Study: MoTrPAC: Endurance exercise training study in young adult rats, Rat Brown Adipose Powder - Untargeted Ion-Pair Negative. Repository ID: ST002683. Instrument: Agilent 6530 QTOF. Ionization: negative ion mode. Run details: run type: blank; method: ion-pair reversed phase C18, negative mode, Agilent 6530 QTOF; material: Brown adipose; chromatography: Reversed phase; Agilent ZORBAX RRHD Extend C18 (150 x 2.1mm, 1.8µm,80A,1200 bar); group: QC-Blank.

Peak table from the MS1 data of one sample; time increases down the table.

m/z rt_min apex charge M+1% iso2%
451.949 3.93 1.9e3 - - -
698.927 3.93 1.7e3 - - -
662.987 3.95 1.5e3 - - -
518.953 3.96 2.5e3 - - -
586.935 3.96 1.9e3 - - -
375.994 3.96 1.8e3 - - -
707.863 3.96 1.7e3 - - -
589.934 3.96 1.6e3 - - -
667.852 3.96 1.5e3 - - -
517.965 3.98 2.2e3 - - -
572.911 3.98 1.8e3 - - -
605.806 3.98 1.8e3 - - -
690.914 3.98 1.6e3 - - -
591.936 3.98 1.5e3 - - -
255.233 3.98 1.5e3 - - -
552.888 4.00 3.0e3 - - -
674.944 4.00 2.7e3 - - -
462.929 4.00 2.2e3 - - -
571.909 4.00 2.1e3 - - -
611.924 4.01 4.2e3 - - -
573.967 4.01 2.5e3 - - -
562.987 4.01 2.2e3 - - -
522.972 4.01 2.1e3 - - -
449.968 4.01 1.9e3 - - -
436.953 4.01 1.8e3 - - -
565.882 4.01 1.6e3 - - -
442.970 4.01 1.5e3 - - -
535.921 4.01 1.5e3 - - -
705.891 4.03 2.4e3 - - -
626.875 4.03 1.9e3 - - -
156.944 4.03 1.7e3 - - -
683.827 4.03 1.5e3 - - -
549.864 4.03 1.5e3 - - -
431.943 4.05 3.5e3 - - -
650.926 4.05 2.6e3 - - -
608.907 4.05 2.1e3 - - -
556.871 4.05 2.0e3 - - -
618.925 4.05 2.0e3 - - -
625.875 4.05 2.0e3 - - -
175.962 4.05 1.8e3 - - -
